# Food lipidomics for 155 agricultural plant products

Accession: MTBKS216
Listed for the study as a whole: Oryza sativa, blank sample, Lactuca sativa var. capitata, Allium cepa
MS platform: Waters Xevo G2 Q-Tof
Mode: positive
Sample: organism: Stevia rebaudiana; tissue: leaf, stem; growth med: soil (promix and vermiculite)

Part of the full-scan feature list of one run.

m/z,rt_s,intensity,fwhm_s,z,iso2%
599.383,60,3.8e2,2,-,-
203.177,60,3.3e2,4,-,-
231.211,61,8.9e2,3,-,-
294.207,61,7.8e2,7,-,-
170.130,61,6.0e2,5,-,-
384.238,61,5.4e2,9,-,-
291.230,61,4.0e2,5,-,-
177.168,61,3.3e2,8,-,-
221.158,62,5.1e2,8,-,-
221.117,62,9.0e2,2,-,-
171.149,62,3.5e2,15,-,-
307.268,63,9.8e2,3,1,-
361.209,63,3.4e2,7,-,-
318.295,64,7.3e2,7,-,-
345.247,65,6.7e2,5,-,-
256.213,65,5.1e2,4,-,-
201.162,65,4.2e2,2,-,-
181.125,65,3.8e2,3,-,-
367.212,65,7.5e2,6,-,-
293.245,65,4.0e2,4,-,-
285.224,66,1.2e3,6,-,-
189.166,66,4.4e2,4,-,-
174.139,66,3.5e2,3,-,-
323.258,66,1.8e3,6,1,-
275.239,66,7.4e2,5,-,-
149.930,66,7.2e2,16,-,-
149.933,67,8.8e2,9,-,-
151.145,67,6.5e2,3,-,-
181.120,67,3.8e2,2,-,-
249.185,67,3.8e2,3,-,-
190.957,68,7.4e2,6,-,-
197.001,68,3.8e2,8,-,-
321.236,68,3.5e2,3,-,-
303.235,68,1.7e3,2,-,-
269.231,68,1.2e3,4,-,-
288.235,68,6.7e2,4,-,-
170.131,68,5.4e2,2,-,-
307.265,68,1.1e3,2,-,-
147.932,68,7.8e2,15,-,-
190.962,68,5.7e2,5,-,-
203.181,68,3.8e2,5,-,-
345.227,68,3.6e2,2,-,-
177.159,68,3.5e2,6,-,-
601.426,69,7.7e2,2,-,-
307.270,69,6.9e2,3,-,-
373.253,69,5.0e2,2,-,-
189.163,69,3.7e2,2,-,-
302.218,69,3.6e2,1,-,-
169.127,69,3.2e2,3,-,-
188.958,69,5.2e2,12,-,-
288.247,69,4.5e2,3,-,-
770.468,69,3.6e2,2,-,-
306.249,69,9.1e2,2,-,-
205.156,69,6.3e2,2,-,-
331.187,69,6.2e2,2,-,-
373.236,70,4.4e2,2,-,-
207.168,70,8.6e2,1,-,-
149.931,70,5.9e2,4,-,-
321.239,70,3.1e2,3,-,-
301.211,70,1.7e3,3,-,-
601.418,70,6.2e2,2,-,-
773.444,70,5.9e2,8,-,-
190.958,70,3.8e2,4,-,-
188.962,71,6.5e2,3,-,-
379.207,71,6.1e2,5,-,-
346.256,71,5.4e2,1,-,-
367.210,71,3.9e2,4,-,-
201.161,71,6.3e2,2,-,-
272.242,71,4.3e2,3,-,-
297.202,71,3.8e2,3,-,-
772.443,71,1.0e3,4,-,-
272.247,71,5.8e2,2,-,-
340.288,71,4.1e2,2,-,-
255.206,72,8.0e2,3,-,-
149.935,72,3.9e2,5,-,-
170.126,72,4.8e2,5,-,-
768.458,72,4.6e2,3,-,-
119.084,72,4.2e2,3,-,-
316.317,72,6.0e2,3,-,-
302.224,72,3.3e2,2,-,-
385.238,73,1.5e3,4,-,-
163.152,73,6.1e2,8,-,-
408.308,73,4.8e2,7,-,-
394.293,73,3.9e2,6,-,-
314.268,73,1.6e3,7,-,-
310.119,73,5.2e2,2,-,-
268.219,73,5.2e2,5,-,-
742.426,73,3.7e2,6,-,-
267.211,74,1.7e3,7,-,-
105.001,74,7.7e2,6,-,-
204.145,74,5.8e2,3,-,-
235.046,74,4.6e2,5,-,-
747.484,74,3.6e2,3,-,-
161.063,75,1.0e3,7,-,-
364.265,75,7.6e2,8,-,-
255.213,75,6.4e2,5,-,-
221.157,75,3.3e2,7,-,-
205.155,75,8.1e2,7,-,-
177.128,75,6.2e2,7,-,-
696.545,75,5.9e2,7,-,-
327.233,75,5.8e2,6,-,-
119.086,75,3.5e2,6,-,-
203.143,77,1.2e3,7,-,-
316.284,77,1.1e3,7,-,-
258.230,77,1.1e3,7,-,-
185.133,77,9.3e2,9,-,-
265.181,77,8.7e2,5,-,-
423.320,77,8.1e2,9,-,-
424.350,77,6.9e2,9,-,-
396.308,77,6.8e2,8,-,-
163.144,77,6.4e2,7,-,-
404.227,77,6.1e2,5,-,-
697.547,77,4.7e2,6,-,-
326.142,77,3.4e2,7,-,-
387.252,78,1.6e3,8,1,-
207.172,78,1.1e3,6,-,-
424.333,78,1.0e3,6,-,-
279.158,78,9.8e2,8,1,-
403.216,78,8.3e2,8,-,-
213.165,78,7.9e2,6,-,-
145.105,78,6.0e2,8,-,-
452.337,78,4.2e2,7,-,-
767.473,78,3.7e2,6,-,-
398.256,79,1.4e3,5,-,-
223.170,79,5.4e2,7,-,-
383.245,79,4.0e2,7,-,-
321.244,80,1.7e3,8,-,-
381.221,80,1.3e3,9,-,-
343.215,80,5.9e2,5,-,-
999.795,82,1.3e3,4,-,-
601.410,82,6.4e2,11,1,-
618.390,82,4.0e2,5,-,-
171.146,82,3.4e2,23,-,-
872.540,84,1.5e3,13,-,-
856.545,84,1.1e3,7,1,-
305.209,84,7.0e2,18,-,-
335.218,84,3.6e2,7,-,-
165.128,86,1.7e3,15,-,-
245.223,86,1.7e3,6,-,-
235.168,86,1.6e3,9,-,-
873.531,86,1.0e3,6,-,-
169.120,86,6.1e2,15,-,-
153.128,86,6.1e2,13,-,-
249.183,86,3.7e2,13,-,-
257.228,88,9.7e2,16,-,-
181.124,88,4.3e2,17,-,-
261.221,88,3.9e2,15,-,-
123.082,88,3.6e2,17,-,-
189.128,88,3.2e2,11,-,-
854.526,90,1.0e3,8,-,-
353.266,90,5.5e2,12,-,-
171.110,90,3.9e2,16,-,-
404.231,92,1.3e3,9,-,-
150.134,92,9.6e2,16,-,-
767.485,92,8.5e2,11,-,-
269.308,92,7.0e2,8,-,-
111.080,92,6.8e2,16,-,-
201.134,92,6.2e2,13,-,-
105.071,94,1.4e3,9,-,-
111.118,94,1.1e3,11,-,-
904.520,94,7.8e2,13,-,-
583.412,97,1.0e3,11,-,-
170.127,100,5.2e2,10,-,-
445.362,101,4.6e2,2,-,-
602.436,101,3.2e2,12,-,-
427.357,101,4.4e2,2,-,-
169.137,101,3.2e2,3,-,-
275.263,101,4.2e2,3,-,-
199.171,101,4.1e2,5,-,-
409.281,102,9.7e2,1,-,-
602.423,102,4.9e2,9,-,-
228.231,102,4.4e2,2,-,-
147.933,102,7.2e2,20,-,-
776.474,102,3.4e2,12,-,-
193.125,102,4.7e2,4,-,-
633.418,102,4.3e2,15,-,-
619.411,102,6.4e2,4,-,-
190.960,102,5.3e2,21,-,-
304.266,102,4.5e2,5,-,-
838.518,102,3.2e2,2,-,-
478.294,103,1.6e3,2,1,-
221.155,103,8.0e2,3,-,-
855.517,103,8.0e2,2,-,-
302.313,103,7.0e2,2,-,-
389.268,103,6.4e2,2,-,-
859.483,103,6.2e2,5,1,-
843.498,103,3.9e2,3,-,-
902.509,103,9.4e2,9,-,-
619.438,103,6.1e2,5,-,-
304.296,103,4.6e2,2,-,-
193.121,103,4.2e2,4,-,-
139.042,103,3.8e2,2,-,-
634.409,103,3.8e2,3,-,-
618.424,103,1.7e3,6,-,-
532.322,103,9.7e2,2,-,-
302.297,103,7.7e2,4,-,-
229.193,103,7.6e2,4,-,-
756.449,103,6.3e2,4,-,-
326.379,103,5.5e2,5,-,-
601.426,103,1.0e3,17,-,-
583.414,103,7.7e2,3,1,-
617.410,103,6.9e2,5,-,-
538.353,103,6.6e2,2,-,-
615.403,103,5.9e2,4,-,-
285.258,103,5.8e2,6,-,-
870.521,103,5.2e2,7,-,-
567.353,103,3.8e2,3,-,-
270.233,104,1.2e3,4,-,-
599.399,104,9.1e2,10,-,-
602.427,104,8.6e2,9,-,-
188.961,104,7.1e2,8,-,-
522.344,104,5.8e2,5,-,-
635.432,105,4.2e2,8,-,-
149.023,105,3.5e2,7,-,-
161.135,105,1.0e3,5,-,-
857.556,105,9.4e2,6,-,-
274.160,105,9.4e2,3,1,-
273.255,105,8.3e2,8,-,-
123.118,105,5.2e2,6,-,-
616.418,105,4.8e2,4,-,-
149.130,105,3.9e2,8,-,-
144.984,105,3.6e2,7,-,-
603.394,106,1.6e3,7,-,-
189.166,106,1.2e3,8,-,-
215.183,106,9.8e2,9,-,-
177.165,106,8.9e2,11,-,-
233.192,106,7.8e2,7,-,-
205.161,106,7.4e2,8,-,-
191.181,106,6.7e2,10,-,-
845.502,106,3.2e2,4,-,-
856.535,107,1.1e3,11,-,-
163.149,107,9.8e2,8,-,-
872.521,107,5.9e2,8,-,-
147.119,107,5.8e2,7,-,-
839.526,107,3.8e2,8,-,-
137.134,107,3.8e2,7,-,-
676.433,109,1.0e3,6,-,-
217.196,109,7.9e2,9,-,-
600.400,109,4.6e2,10,-,-
545.384,110,1.4e3,8,-,-
620.403,110,4.9e2,8,-,-
998.803,112,1.7e3,5,-,-
763.419,112,1.5e3,6,-,-
618.431,112,1.5e3,9,-,-
585.432,112,8.5e2,7,-,-
543.362,112,7.6e2,6,-,-
852.528,112,5.6e2,4,-,-
752.385,112,3.2e2,8,-,-
561.384,112,1.1e3,7,-,-
781.491,112,8.0e2,5,-,-
616.401,112,6.2e2,9,-,-
852.488,112,5.1e2,5,-,-
853.504,112,3.8e2,3,-,-
583.419,112,3.6e2,7,-,-
761.373,113,6.5e2,5,-,-
838.513,113,5.6e2,10,-,-
619.424,113,5.5e2,7,-,-
724.440,113,5.4e2,5,-,-
723.432,113,5.4e2,9,-,-
754.474,113,4.5e2,4,-,-
764.400,113,5.5e2,5,-,-
746.456,113,5.3e2,3,-,-
171.149,113,4.6e2,7,-,-
641.418,113,3.9e2,4,-,-
841.472,113,3.4e2,4,-,-
782.483,114,3.4e2,5,-,-
561.377,115,1.6e3,2,-,-
562.370,115,6.3e2,4,-,-
181.120,115,5.8e2,5,-,-
170.132,115,5.6e2,14,-,-
780.446,115,4.3e2,4,-,-
289.239,115,4.1e2,4,-,-
816.510,115,3.3e2,11,-,-
1018.596,116,8.3e2,4,1,-
672.421,116,4.7e2,3,-,-
904.526,116,4.1e2,4,-,-
874.531,116,3.6e2,5,-,-
335.255,116,3.4e2,14,-,-
774.499,116,1.5e3,4,1,15
259.241,116,9.7e2,5,-,-
747.431,116,6.1e2,5,-,-
840.554,116,4.7e2,3,-,-
163.149,116,3.3e2,3,-,-
1133.270,117,1.2e3,3,-,-
205.162,117,5.7e2,4,-,-
1133.622,117,5.4e2,3,-,-
349.249,117,3.5e2,2,-,-
544.374,117,3.4e2,4,-,-
1132.951,117,1.1e3,2,-,-
676.448,117,8.4e2,2,-,-
993.070,117,6.8e2,4,-,-
763.446,117,5.1e2,2,-,-
146.982,117,4.9e2,2,-,-
1133.935,117,4.7e2,1,-,-
839.525,117,3.5e2,4,-,-
883.546,117,3.4e2,2,-,-
1321.400,117,1.5e3,4,3,-
1133.595,117,1.2e3,2,-,-
787.507,117,9.7e2,2,-,-
747.416,117,7.8e2,3,-,-
761.406,117,5.4e2,2,-,-
850.468,117,4.7e2,2,-,-
149.134,117,4.3e2,3,-,-
858.560,117,4.1e2,3,-,-
1132.601,117,3.8e2,3,-,-
600.429,117,3.4e2,5,-,-
599.410,117,3.1e2,6,-,-
1326.737,118,1.0e3,3,-,-
602.428,118,9.8e2,4,-,-
188.959,118,7.1e2,4,-,-
227.126,118,6.3e2,3,-,-
261.220,118,5.3e2,2,-,-
336.320,118,4.6e2,3,-,-
327.228,118,9.3e2,5,-,-
585.424,118,6.6e2,1,-,-
746.414,118,1.2e3,4,-,-
297.210,118,8.5e2,3,-,-
838.529,118,7.3e2,6,-,-
243.212,118,5.7e2,2,-,-
728.454,118,4.3e2,7,-,-
362.266,118,3.7e2,2,-,-
384.310,119,1.7e3,3,-,-
274.159,119,1.7e3,3,-,-
996.062,119,1.3e3,3,-,-
994.812,119,1.1e3,3,-,-
543.362,119,8.8e2,2,1,-
190.959,119,7.3e2,4,-,-
289.247,119,4.6e2,4,-,-
1327.403,119,4.5e2,2,-,-
376.267,119,1.5e3,3,-,-
336.252,119,1.4e3,1,-,-
337.254,119,6.5e2,2,-,-
273.220,119,4.3e2,3,-,-
394.274,119,4.3e2,2,-,-
353.268,120,1.2e3,5,-,-
691.484,120,4.0e2,2,-,-
387.251,120,6.7e2,4,-,-
348.259,120,5.5e2,3,-,-
992.821,120,4.9e2,1,-,-
354.281,120,3.9e2,2,-,-
838.511,120,3.8e2,2,-,-
603.437,120,3.3e2,2,-,-
289.254,120,7.4e2,5,-,-
1000.573,120,4.8e2,2,-,-
543.379,120,4.0e2,1,-,-
839.534,120,3.4e2,2,-,-
283.208,120,1.4e3,3,-,-
497.340,120,8.9e2,2,-,-
702.474,120,8.2e2,3,1,-
523.350,120,7.8e2,2,-,-
337.259,120,3.8e2,4,-,-
712.484,120,3.8e2,2,1,-
320.228,120,3.1e2,3,-,-
786.487,121,1.1e3,3,1,-
583.410,121,8.4e2,11,-,-
584.414,121,5.8e2,2,-,-
854.538,121,4.5e2,2,-,-
741.447,121,9.9e2,1,-,-
600.404,121,7.2e2,2,-,-
190.956,121,6.4e2,3,-,-
801.514,121,5.8e2,2,-,-
690.499,121,5.6e2,3,-,-
617.420,121,6.2e2,4,-,-
748.415,121,5.6e2,3,-,-
714.502,121,5.5e2,2,-,-
199.172,121,3.2e2,3,-,-
602.424,121,1.3e3,3,-,-
883.536,121,1.0e3,2,-,-
149.933,121,6.0e2,20,-,-
800.503,121,5.5e2,5,-,-
887.486,122,8.2e2,3,-,-
991.797,122,7.9e2,2,-,-
702.445,122,6.6e2,2,-,-
883.509,122,5.0e2,4,-,-
584.397,122,4.7e2,2,-,-
856.522,122,3.7e2,3,-,-
144.982,122,3.6e2,4,-,-
301.221,122,7.3e2,1,-,-
887.502,122,1.1e3,3,-,-
854.504,122,1.0e3,1,-,-
397.326,122,4.2e2,2,-,-
273.259,122,7.0e2,3,-,-
693.464,123,4.0e2,2,-,-
674.438,123,7.4e2,5,-,-
843.489,123,5.6e2,2,-,-
689.473,123,4.5e2,1,-,-
903.479,123,4.2e2,2,-,-
676.443,123,4.0e2,5,-,-
545.375,123,3.7e2,1,-,-
885.455,123,3.2e2,3,-,-
691.403,123,1.3e3,5,1,-
744.490,123,1.1e3,3,-,-
852.502,123,6.3e2,2,-,-
190.961,123,5.7e2,3,-,-
899.523,123,4.6e2,1,1,-
904.501,123,4.3e2,1,-,-
728.493,123,3.2e2,2,-,-
660.422,124,7.0e2,5,-,-
727.466,124,4.8e2,2,-,-
585.425,124,4.2e2,2,-,-
